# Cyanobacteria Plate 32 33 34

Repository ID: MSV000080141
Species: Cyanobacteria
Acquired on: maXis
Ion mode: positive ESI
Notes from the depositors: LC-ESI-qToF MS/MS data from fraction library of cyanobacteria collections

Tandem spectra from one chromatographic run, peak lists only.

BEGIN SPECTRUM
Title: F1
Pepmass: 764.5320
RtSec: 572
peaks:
(233.154,100.00%)|(234.157,22.39%)|(277.179,27.54%)|(278.181,5.55%)|(313.275,7.97%)|(314.276,6.92%)|(317.212,4.18%)|(587.470,6.02%)
(605.478,7.15%)|(761.495,4.14%)|(762.486,4.46%)|(764.528,36.43%)
END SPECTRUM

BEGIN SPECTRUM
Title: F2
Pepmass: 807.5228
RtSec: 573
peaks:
(147.114,1.32%)|(155.105,1.55%)|(195.132,1.12%)|(233.152,2.12%)|(257.254,1.15%)|(269.178,1.26%)|(313.273,5.06%)|(314.274,5.43%)
(335.224,1.71%)|(367.250,1.26%)|(495.263,3.63%)|(507.395,1.37%)|(508.408,2.18%)|(551.281,8.80%)|(552.284,3.79%)|(553.283,1.10%)
(579.313,1.28%)|(587.473,1.01%)|(588.472,1.42%)|(709.445,1.12%)|(805.543,1.50%)|(807.523,100.00%)
END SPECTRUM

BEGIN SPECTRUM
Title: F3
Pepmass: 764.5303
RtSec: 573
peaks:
(109.102,4.58%)|(131.081,5.74%)|(233.154,100.00%)|(234.158,19.60%)|(275.200,8.95%)|(277.180,21.59%)|(278.184,12.06%)|(313.272,22.45%)
(349.234,4.71%)|(507.404,5.81%)|(587.465,9.47%)|(588.467,4.41%)|(605.476,4.82%)|(749.513,4.54%)|(764.527,28.64%)
END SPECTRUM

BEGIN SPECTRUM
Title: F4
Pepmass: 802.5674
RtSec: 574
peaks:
(109.101,4.22%)|(135.119,6.11%)|(149.132,6.48%)|(159.117,5.21%)|(247.205,5.86%)|(269.175,16.35%)|(270.177,5.27%)|(275.201,20.79%)
(276.206,5.00%)|(293.208,5.61%)|(313.273,100.00%)|(314.277,20.59%)|(349.239,4.22%)|(367.247,6.78%)|(507.404,54.44%)|(508.409,21.56%)
(509.416,4.13%)|(587.470,10.14%)|(588.473,6.75%)|(605.475,21.96%)|(606.476,11.84%)|(627.401,4.84%)
END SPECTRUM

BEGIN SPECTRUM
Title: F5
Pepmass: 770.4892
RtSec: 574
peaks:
(65.093,23.98%)|(149.130,21.43%)|(233.155,19.48%)|(234.162,13.20%)|(269.174,11.85%)|(275.200,35.99%)|(276.204,12.74%)|(313.273,69.14%)
(314.278,34.48%)|(350.235,23.09%)|(413.213,15.14%)|(507.402,45.13%)|(508.414,15.89%)|(587.463,34.79%)|(588.466,28.64%)|(605.473,16.20%)
(606.483,27.88%)|(618.757,14.39%)|(652.446,16.04%)|(749.518,26.53%)|(768.533,31.03%)|(770.490,100.00%)
END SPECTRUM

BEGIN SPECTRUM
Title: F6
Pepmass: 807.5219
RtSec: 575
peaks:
(149.132,2.45%)|(269.174,1.55%)|(275.202,1.82%)|(277.200,1.78%)|(313.275,3.11%)|(314.277,2.64%)|(315.275,2.04%)|(335.215,2.06%)
(368.255,1.75%)|(495.255,2.92%)|(507.400,2.15%)|(508.401,2.38%)|(509.411,1.79%)|(551.283,5.00%)|(552.283,2.87%)|(588.471,2.35%)
(606.480,2.01%)|(709.461,2.83%)|(737.444,1.68%)|(804.541,1.42%)|(805.491,1.58%)|(807.521,100.00%)
END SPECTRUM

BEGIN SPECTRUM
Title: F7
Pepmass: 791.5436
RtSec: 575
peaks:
(160.079,4.96%)|(216.141,100.00%)|(217.145,15.10%)|(218.138,5.28%)|(791.538,13.09%)
END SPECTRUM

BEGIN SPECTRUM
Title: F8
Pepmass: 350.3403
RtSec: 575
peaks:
(168.143,4.93%)|(265.162,7.35%)|(322.322,4.72%)|(350.342,100.00%)
END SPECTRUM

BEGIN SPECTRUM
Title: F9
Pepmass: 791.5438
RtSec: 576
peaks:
(172.115,4.15%)|(216.142,100.00%)|(217.145,16.32%)|(218.144,4.07%)|(324.204,4.20%)|(789.479,6.98%)|(789.532,4.37%)|(791.544,10.28%)
END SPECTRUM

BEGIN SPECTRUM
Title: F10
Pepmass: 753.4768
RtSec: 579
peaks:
(216.141,14.87%)|(217.145,9.78%)|(218.138,14.71%)|(219.141,4.58%)|(537.338,32.12%)|(538.341,10.49%)|(539.342,2.51%)|(563.354,35.25%)
(564.358,11.05%)|(565.359,2.57%)|(693.471,1.46%)|(749.516,3.51%)|(750.516,3.25%)|(753.476,100.00%)
END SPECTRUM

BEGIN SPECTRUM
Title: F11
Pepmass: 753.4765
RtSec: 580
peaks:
(216.141,16.99%)|(217.145,9.40%)|(218.138,16.11%)|(219.140,4.24%)|(537.340,44.28%)|(538.342,11.51%)|(539.344,2.04%)|(563.355,40.38%)
(564.358,15.47%)|(565.357,3.02%)|(692.469,1.89%)|(753.476,100.00%)
END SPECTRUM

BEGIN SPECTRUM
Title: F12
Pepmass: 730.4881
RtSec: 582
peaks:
(160.087,5.53%)|(216.142,100.00%)|(217.148,4.78%)|(218.142,8.07%)|(337.106,16.37%)|(377.297,6.20%)|(570.391,6.65%)|(728.490,8.07%)
(728.533,5.31%)
END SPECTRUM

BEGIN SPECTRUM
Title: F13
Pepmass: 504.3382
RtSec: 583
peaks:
(109.104,3.88%)|(165.023,6.48%)|(167.039,6.02%)|(181.053,6.88%)|(182.050,19.67%)|(183.048,4.11%)|(185.084,6.36%)|(194.049,5.96%)
(200.093,8.15%)|(205.055,7.52%)|(218.056,4.63%)|(221.086,8.15%)|(231.071,16.02%)|(232.078,5.44%)|(248.097,72.31%)|(249.098,16.31%)
(266.103,6.19%)|(323.311,6.94%)|(504.338,100.00%)
END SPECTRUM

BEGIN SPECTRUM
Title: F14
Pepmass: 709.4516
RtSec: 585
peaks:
(216.141,11.18%)|(217.144,5.11%)|(218.138,13.62%)|(219.144,3.40%)|(321.247,4.35%)|(357.234,3.08%)|(359.212,3.48%)|(493.314,69.09%)
(494.318,29.95%)|(495.321,3.83%)|(519.331,42.77%)|(520.334,12.51%)|(521.334,5.92%)|(707.519,4.06%)|(709.453,100.00%)
END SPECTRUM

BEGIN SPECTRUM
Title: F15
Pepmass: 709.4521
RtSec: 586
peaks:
(162.079,3.88%)|(216.140,6.98%)|(217.145,5.94%)|(218.139,15.63%)|(228.150,3.13%)|(493.315,59.08%)|(493.399,3.42%)|(494.319,25.62%)
(495.321,4.71%)|(519.329,41.61%)|(520.331,12.61%)|(521.335,5.11%)|(706.480,4.08%)|(707.480,3.22%)|(709.453,100.00%)
END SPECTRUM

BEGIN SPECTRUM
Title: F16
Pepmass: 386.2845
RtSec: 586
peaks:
(134.058,5.46%)|(134.097,28.17%)|(135.098,8.19%)|(182.099,4.99%)|(314.195,5.39%)|(315.200,5.59%)|(386.283,100.00%)
END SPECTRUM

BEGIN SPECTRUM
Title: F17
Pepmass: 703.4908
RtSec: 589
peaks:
(131.083,4.14%)|(160.076,5.52%)|(216.141,100.00%)|(217.144,12.21%)|(218.137,5.61%)|(384.326,8.04%)|(385.334,4.02%)|(665.598,10.57%)
(666.594,4.49%)|(703.499,5.43%)
END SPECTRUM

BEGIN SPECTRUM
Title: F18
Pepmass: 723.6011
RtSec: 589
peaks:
(337.107,18.64%)|(413.267,4.03%)|(721.399,3.47%)|(721.494,5.53%)|(723.601,100.00%)
END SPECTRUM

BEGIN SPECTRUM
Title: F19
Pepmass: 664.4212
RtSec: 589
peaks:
(216.141,16.53%)|(217.145,4.17%)|(218.135,11.91%)|(219.138,7.03%)|(223.106,3.12%)|(234.196,2.37%)|(315.194,3.61%)|(449.287,34.38%)
(450.291,12.02%)|(451.298,4.81%)|(475.301,25.59%)|(476.308,10.03%)|(477.314,3.95%)|(604.427,3.64%)|(661.449,2.55%)|(664.422,100.00%)
END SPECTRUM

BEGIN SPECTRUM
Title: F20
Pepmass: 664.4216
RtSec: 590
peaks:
(216.141,15.08%)|(217.144,11.03%)|(218.137,9.62%)|(326.179,2.11%)|(449.288,45.41%)|(450.290,8.03%)|(450.367,2.33%)|(451.293,1.93%)
(475.304,28.12%)|(475.370,3.86%)|(476.306,5.51%)|(661.459,4.99%)|(664.421,100.00%)
END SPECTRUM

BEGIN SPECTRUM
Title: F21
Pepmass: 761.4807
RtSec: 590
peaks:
(203.062,5.45%)|(285.244,5.69%)|(317.206,7.58%)|(413.268,5.69%)|(449.363,5.61%)|(467.257,6.63%)|(477.247,11.38%)|(478.252,8.61%)
(533.279,12.95%)|(534.276,7.58%)|(740.488,6.24%)|(757.483,5.69%)|(759.505,11.61%)|(759.664,7.82%)|(761.482,100.00%)
END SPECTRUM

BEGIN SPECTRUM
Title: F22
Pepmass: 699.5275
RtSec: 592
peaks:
(216.141,100.00%)|(217.145,5.59%)|(405.127,5.51%)|(413.261,7.63%)|(446.308,4.98%)|(697.565,7.40%)|(699.524,21.23%)
END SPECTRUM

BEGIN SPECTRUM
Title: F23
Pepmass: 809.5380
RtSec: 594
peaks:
(195.137,4.00%)|(249.148,2.93%)|(269.172,4.24%)|(314.274,4.75%)|(413.267,6.46%)|(416.278,4.36%)|(421.335,4.40%)|(422.322,2.81%)
(495.286,4.20%)|(497.271,7.60%)|(498.279,3.17%)|(507.403,3.21%)|(508.409,7.53%)|(551.280,2.85%)|(553.296,13.27%)|(628.407,4.28%)
(806.512,2.85%)|(807.524,25.27%)|(809.536,100.00%)
END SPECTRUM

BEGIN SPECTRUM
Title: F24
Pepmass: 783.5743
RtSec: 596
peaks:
(301.143,5.06%)|(393.298,100.00%)|(394.301,25.07%)|(413.266,43.65%)|(414.270,8.95%)
END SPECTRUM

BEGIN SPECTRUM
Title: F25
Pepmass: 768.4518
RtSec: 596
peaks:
(232.119,35.06%)|(233.121,16.48%)|(234.114,31.88%)|(313.273,8.01%)|(375.325,7.54%)|(393.296,77.59%)|(394.299,58.64%)|(395.304,16.41%)
(413.265,9.64%)|(507.398,6.22%)|(537.339,5.91%)|(563.346,7.46%)|(565.369,5.05%)|(765.481,7.00%)|(766.474,5.76%)|(766.607,5.21%)
(768.451,100.00%)
END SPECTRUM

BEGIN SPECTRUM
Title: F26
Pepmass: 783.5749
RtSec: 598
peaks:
(301.141,6.27%)|(393.298,100.00%)|(394.301,22.46%)|(413.267,46.53%)|(414.269,13.12%)
END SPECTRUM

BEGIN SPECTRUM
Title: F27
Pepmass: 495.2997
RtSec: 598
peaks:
(413.263,19.79%)|(414.272,24.01%)|(415.274,9.67%)|(460.419,3.63%)|(478.425,6.77%)|(495.299,100.00%)
END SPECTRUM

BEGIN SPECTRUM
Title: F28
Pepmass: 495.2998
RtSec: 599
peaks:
(413.265,14.56%)|(414.267,42.14%)|(415.271,12.48%)|(478.429,9.33%)|(495.300,100.00%)
END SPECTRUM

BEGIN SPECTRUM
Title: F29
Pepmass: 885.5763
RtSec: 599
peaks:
(301.143,4.61%)|(413.265,44.26%)|(414.268,13.44%)|(495.301,100.00%)|(496.303,34.69%)|(885.573,6.03%)
END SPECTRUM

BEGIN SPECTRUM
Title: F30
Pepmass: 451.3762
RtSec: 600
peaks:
(189.015,4.72%)|(413.266,100.00%)|(414.269,13.57%)|(451.375,44.38%)
END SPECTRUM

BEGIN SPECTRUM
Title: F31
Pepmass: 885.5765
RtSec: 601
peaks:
(109.098,7.43%)|(301.147,6.35%)|(314.273,8.07%)|(413.267,44.19%)|(414.272,10.24%)|(414.326,7.43%)|(495.301,100.00%)|(495.374,7.28%)
(496.302,27.76%)|(497.300,10.17%)|(882.557,6.99%)
END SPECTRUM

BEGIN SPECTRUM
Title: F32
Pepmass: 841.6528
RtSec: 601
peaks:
(249.147,7.81%)|(259.172,19.62%)|(260.172,4.57%)|(301.138,9.86%)|(305.209,4.18%)|(387.208,4.18%)|(413.268,100.00%)|(414.270,26.54%)
(451.377,67.14%)|(452.375,22.05%)|(453.381,5.48%)|(838.568,6.90%)|(839.575,4.12%)
END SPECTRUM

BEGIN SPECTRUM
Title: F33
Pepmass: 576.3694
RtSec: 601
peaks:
(216.142,3.68%)|(285.239,5.07%)|(361.236,31.37%)|(362.234,5.12%)|(387.251,23.79%)|(388.255,8.60%)|(413.280,3.48%)|(574.447,5.12%)
(576.369,100.00%)
END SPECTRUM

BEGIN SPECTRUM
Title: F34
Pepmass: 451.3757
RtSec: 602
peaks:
(107.086,9.68%)|(301.142,4.57%)|(413.266,100.00%)|(414.271,11.76%)|(451.375,28.91%)
END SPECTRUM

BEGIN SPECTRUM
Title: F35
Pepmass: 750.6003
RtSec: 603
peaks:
(301.141,11.29%)|(413.267,100.00%)|(414.270,29.54%)
END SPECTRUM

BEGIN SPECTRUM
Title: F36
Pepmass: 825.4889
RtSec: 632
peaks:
(159.115,6.32%)|(275.203,5.73%)|(313.275,16.44%)|(314.275,11.46%)|(315.194,8.70%)|(349.235,6.03%)|(497.305,5.88%)|(498.317,5.51%)
(533.270,8.86%)|(534.280,4.99%)|(549.496,8.18%)|(569.410,4.76%)|(587.461,6.18%)|(588.466,11.68%)|(605.474,6.18%)|(606.489,5.65%)
(771.469,7.44%)|(789.512,84.08%)|(790.515,44.65%)|(791.529,14.43%)|(792.552,5.58%)|(825.486,100.00%)
END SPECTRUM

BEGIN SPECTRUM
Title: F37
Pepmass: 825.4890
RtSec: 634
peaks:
(149.090,7.64%)|(289.141,4.89%)|(291.198,7.79%)|(313.274,16.04%)|(387.211,7.49%)|(477.243,10.31%)|(507.405,5.35%)|(533.267,9.70%)
(534.276,5.58%)|(551.491,6.11%)|(552.507,12.61%)|(587.457,11.30%)|(588.469,8.40%)|(606.486,7.03%)|(789.515,87.11%)|(790.512,38.35%)
(791.517,14.44%)|(821.513,4.89%)|(823.605,5.96%)|(825.486,100.00%)
END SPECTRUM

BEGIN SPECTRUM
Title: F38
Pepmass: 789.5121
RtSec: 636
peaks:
(131.086,4.93%)|(313.273,8.80%)|(477.247,6.45%)|(533.273,8.50%)|(534.268,4.40%)|(785.533,4.45%)|(786.496,3.47%)|(786.552,3.71%)
(789.513,100.00%)
END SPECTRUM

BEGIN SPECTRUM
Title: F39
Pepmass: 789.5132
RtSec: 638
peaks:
(197.126,3.67%)|(237.097,2.88%)|(253.178,5.60%)|(286.244,3.97%)|(310.307,3.74%)|(314.279,2.91%)|(477.241,3.44%)|(495.287,3.18%)
(533.275,9.84%)|(534.278,2.91%)|(588.486,2.38%)|(595.482,3.44%)|(613.477,3.03%)|(785.513,4.28%)|(786.348,2.38%)|(789.513,100.00%)
END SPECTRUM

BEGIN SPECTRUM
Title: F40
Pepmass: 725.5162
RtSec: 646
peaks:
(323.257,7.30%)|(492.296,4.46%)|(721.504,6.30%)|(721.575,5.10%)|(722.505,5.88%)|(722.592,6.30%)|(723.491,8.08%)|(723.579,20.26%)
(725.515,100.00%)
END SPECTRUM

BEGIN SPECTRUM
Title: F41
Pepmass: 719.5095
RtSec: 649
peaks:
(229.206,4.30%)|(283.262,8.80%)|(284.269,4.43%)|(315.253,5.24%)|(715.546,6.71%)|(716.468,5.84%)|(717.484,12.70%)|(719.506,100.00%)
END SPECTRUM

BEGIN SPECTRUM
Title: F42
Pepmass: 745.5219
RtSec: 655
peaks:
(253.213,8.87%)|(254.220,15.06%)|(261.216,4.26%)|(268.118,2.90%)|(285.239,4.70%)|(286.240,4.83%)|(335.268,3.78%)|(469.278,5.44%)
(519.294,4.65%)|(741.561,6.19%)|(742.563,3.42%)|(743.477,3.12%)|(743.566,3.03%)|(745.521,100.00%)
END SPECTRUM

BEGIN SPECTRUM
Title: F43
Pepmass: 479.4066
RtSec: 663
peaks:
(254.101,5.02%)|(477.390,10.61%)|(479.407,100.00%)
END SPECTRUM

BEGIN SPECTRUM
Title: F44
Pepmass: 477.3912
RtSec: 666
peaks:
(333.361,3.70%)|(477.391,100.00%)
END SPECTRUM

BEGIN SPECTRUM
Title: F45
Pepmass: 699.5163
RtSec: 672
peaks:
(176.070,4.72%)|(255.101,3.96%)|(418.313,4.54%)|(447.271,55.57%)|(448.280,7.45%)|(474.284,9.61%)|(696.515,3.90%)|(697.552,4.49%)
(699.516,100.00%)
END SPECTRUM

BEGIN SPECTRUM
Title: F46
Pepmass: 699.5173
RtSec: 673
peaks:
(254.098,11.69%)|(447.271,42.33%)|(448.277,11.63%)|(449.281,4.46%)|(455.319,4.33%)|(459.318,8.25%)|(697.453,6.35%)|(699.516,100.00%)
END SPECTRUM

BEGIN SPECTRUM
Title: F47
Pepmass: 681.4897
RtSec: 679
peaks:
(383.141,11.50%)|(439.205,36.35%)|(440.206,24.54%)|(495.266,87.74%)|(496.268,22.12%)|(497.266,9.53%)|(551.325,47.66%)|(607.392,14.12%)
(608.398,8.98%)|(663.456,100.00%)|(664.455,49.83%)|(664.594,15.55%)|(665.450,17.75%)|(679.459,6.90%)
END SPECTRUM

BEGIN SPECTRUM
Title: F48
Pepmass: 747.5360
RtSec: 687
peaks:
(255.235,6.43%)|(491.292,6.35%)|(709.377,6.26%)|(743.497,20.30%)|(743.591,8.37%)|(744.499,10.24%)|(747.537,100.00%)
END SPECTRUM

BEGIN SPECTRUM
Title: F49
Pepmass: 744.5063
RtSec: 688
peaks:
(165.092,10.69%)|(233.189,8.69%)|(255.232,100.00%)|(256.236,13.78%)|(309.281,8.69%)|(465.273,14.59%)|(544.498,7.50%)|(740.580,7.99%)
(742.584,62.16%)|(744.509,30.18%)
END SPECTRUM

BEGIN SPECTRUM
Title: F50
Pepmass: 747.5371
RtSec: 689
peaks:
(154.086,1.35%)|(255.231,4.46%)|(256.235,5.94%)|(257.237,2.20%)|(277.219,2.18%)|(743.512,1.80%)|(743.584,7.03%)|(744.500,2.20%)
(744.601,1.88%)|(747.538,100.00%)
END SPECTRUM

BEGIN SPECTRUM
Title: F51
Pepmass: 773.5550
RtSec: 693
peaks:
(281.247,4.12%)|(282.250,8.34%)|(283.253,2.42%)|(769.598,4.65%)|(770.472,1.20%)|(770.512,2.60%)|(770.603,3.65%)|(771.498,1.78%)
(771.596,1.27%)|(773.555,100.00%)
END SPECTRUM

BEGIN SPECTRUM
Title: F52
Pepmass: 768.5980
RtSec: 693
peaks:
(234.192,4.17%)|(277.216,7.18%)|(281.248,100.00%)|(282.250,22.68%)|(283.254,11.71%)|(768.597,62.74%)
END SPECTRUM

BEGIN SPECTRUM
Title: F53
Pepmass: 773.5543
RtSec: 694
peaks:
(232.217,1.86%)|(281.250,9.69%)|(282.252,5.64%)|(283.256,1.91%)|(546.307,1.57%)|(769.488,5.10%)|(769.597,3.16%)|(770.496,2.33%)
(770.603,2.13%)|(771.503,3.63%)|(773.554,100.00%)
END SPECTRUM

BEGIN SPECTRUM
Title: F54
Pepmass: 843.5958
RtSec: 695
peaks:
(233.192,4.93%)|(307.259,7.95%)|(308.269,7.66%)|(585.448,7.29%)|(839.633,10.24%)|(840.644,10.90%)|(841.636,10.53%)|(843.594,100.00%)
END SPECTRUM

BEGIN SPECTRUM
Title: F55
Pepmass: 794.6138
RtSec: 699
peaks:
(233.189,7.10%)|(277.216,7.93%)|(307.264,100.00%)|(308.270,17.52%)|(791.556,10.57%)|(792.567,6.80%)|(794.610,59.57%)
END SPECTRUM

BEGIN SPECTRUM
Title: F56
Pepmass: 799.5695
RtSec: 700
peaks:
(233.190,2.11%)|(234.195,1.51%)|(269.248,3.27%)|(307.262,5.63%)|(308.264,2.99%)|(309.272,1.80%)|(573.531,1.99%)|(794.597,1.23%)
(795.615,3.37%)|(796.618,3.85%)|(797.524,2.32%)|(797.615,2.43%)|(799.571,100.00%)
END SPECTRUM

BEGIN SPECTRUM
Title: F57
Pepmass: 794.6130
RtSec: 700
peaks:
(121.064,8.09%)|(121.099,7.63%)|(123.116,4.68%)|(147.081,5.55%)|(159.117,5.61%)|(165.092,6.07%)|(233.190,9.77%)|(277.215,9.48%)
(307.263,100.00%)|(308.265,17.80%)|(309.268,7.46%)|(791.574,6.36%)|(792.546,4.34%)|(794.615,76.86%)
END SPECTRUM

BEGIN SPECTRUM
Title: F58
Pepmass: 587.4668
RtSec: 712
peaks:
(165.056,2.62%)|(335.181,4.74%)|(445.330,2.12%)|(571.436,2.46%)|(585.445,3.97%)|(587.467,100.00%)
END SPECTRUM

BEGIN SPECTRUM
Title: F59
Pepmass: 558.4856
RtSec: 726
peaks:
(558.487,100.00%)
END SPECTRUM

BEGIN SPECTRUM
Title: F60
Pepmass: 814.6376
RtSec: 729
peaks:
(165.084,7.32%)|(233.192,10.25%)|(277.212,10.58%)|(283.262,100.00%)|(284.264,16.78%)|(323.190,7.06%)|(745.516,13.84%)|(746.522,11.95%)
(768.507,4.90%)|(814.635,31.74%)
END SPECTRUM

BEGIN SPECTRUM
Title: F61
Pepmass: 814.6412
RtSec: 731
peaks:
(165.088,6.77%)|(233.190,18.65%)|(277.219,6.37%)|(283.262,100.00%)|(284.267,11.33%)|(745.526,9.68%)|(746.541,10.94%)|(811.634,5.27%)
(814.641,38.62%)
END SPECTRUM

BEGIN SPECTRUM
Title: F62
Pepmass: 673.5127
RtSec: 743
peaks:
(235.070,4.45%)|(417.276,6.46%)|(418.273,6.21%)|(431.286,5.25%)|(445.303,56.35%)|(446.307,20.28%)|(447.314,5.16%)|(671.480,3.19%)
(671.564,3.27%)|(673.514,100.00%)
END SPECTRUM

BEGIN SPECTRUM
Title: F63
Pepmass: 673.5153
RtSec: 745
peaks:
(417.273,9.97%)|(429.302,5.80%)|(445.307,62.30%)|(446.303,19.15%)|(657.555,4.59%)|(673.515,100.00%)
END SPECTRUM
